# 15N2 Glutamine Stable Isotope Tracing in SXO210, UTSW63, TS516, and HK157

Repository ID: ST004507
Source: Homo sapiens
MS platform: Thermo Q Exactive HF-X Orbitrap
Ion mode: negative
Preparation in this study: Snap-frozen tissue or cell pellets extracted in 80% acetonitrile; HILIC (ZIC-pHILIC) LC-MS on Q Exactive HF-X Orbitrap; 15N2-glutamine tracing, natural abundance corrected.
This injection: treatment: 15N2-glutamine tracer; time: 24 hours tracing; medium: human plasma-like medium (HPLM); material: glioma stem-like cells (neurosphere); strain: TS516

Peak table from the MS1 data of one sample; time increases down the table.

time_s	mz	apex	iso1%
449	452.139	2.3e5	-
449	292.072	2.2e5	-
449	282.033	2.2e5	-
449	145.999	2.0e5	-
449	241.092	1.9e5	-
449	198.015	1.8e5	-
449	510.097	1.4e5	-
449	343.069	1.2e5	-
449	341.149	1.2e5	-
449	137.986	1.2e5	-
449	494.123	1.1e5	-
449	191.067	1.0e5	-
449	321.069	8.5e4	-
449	237.091	8.2e4	-
449	265.103	8.1e4	-
449	121.004	6.7e4	-
449	247.976	6.4e4	-
449	181.036	6.3e4	-
449	284.110	6.2e4	-
449	663.149	5.5e4	-
449	127.999	5.4e4	-
449	344.110	5.4e4	-
449	441.984	5.3e4	-
449	312.908	4.7e4	-
450	299.087	9.0e5	10
450	72.993	6.0e5	-
450	341.072	3.9e5	-
450	436.164	2.9e5	-
450	205.991	1.9e5	-
450	228.039	1.9e5	-
450	360.010	1.8e5	-
450	261.131	1.1e5	-
450	115.015	1.1e5	-
450	96.020	9.6e4	-
450	305.095	9.1e4	-
450	131.059	8.8e4	-
450	417.002	7.5e4	-
450	398.094	6.5e4	-
450	315.041	6.4e4	-
450	95.980	6.3e4	-
450	98.949	6.2e4	-
450	468.112	5.8e4	-
450	526.071	5.7e4	-
450	208.065	5.6e4	-
450	438.984	4.5e4	-
450	214.044	4.4e4	-
451	112.051	8.3e5	-
451	88.025	5.3e5	-
451	320.072	4.4e5	-
451	308.116	2.9e5	-
451	357.046	2.5e5	-
451	357.031	2.0e5	-
451	178.072	8.4e4	-
451	359.043	8.4e4	-
451	152.996	8.0e4	-
451	145.062	6.8e4	-
451	512.094	6.5e4	-
451	399.030	6.5e4	-
451	189.003	6.1e4	-
451	303.001	5.8e4	-
451	294.991	5.7e4	-
451	205.026	4.5e4	-
453	168.018	5.7e5	-
453	366.108	5.6e5	10
453	224.979	4.2e5	-
453	166.013	2.4e5	-
453	124.015	2.3e5	-
453	336.046	2.0e5	-
453	166.039	2.0e5	-
453	226.976	1.5e5	-
453	165.005	1.1e5	-
453	230.016	9.9e4	-
453	245.979	9.7e4	-
453	320.092	7.4e4	-
453	265.019	6.3e4	-
453	202.083	6.3e4	-
453	95.014	5.4e4	-
453	348.038	4.9e4	-
454	211.001	3.8e5	-
454	271.102	2.8e5	-
454	306.100	2.2e5	-
454	307.113	2.0e5	-
454	251.998	1.8e5	-
454	334.125	1.4e5	-
454	347.103	1.3e5	-
454	300.002	1.1e5	-
454	415.004	9.0e4	-
454	240.953	8.8e4	-
454	401.027	8.1e4	-
454	222.024	6.3e4	-
454	261.953	6.3e4	-
454	120.035	6.2e4	-
454	292.016	5.5e4	-
454	344.072	4.7e4	-
455	166.981	4.5e5	-
455	74.025	4.5e5	-
455	72.009	3.5e5	-
455	93.046	2.1e5	-
455	118.075	2.0e5	-
455	76.970	1.7e5	-
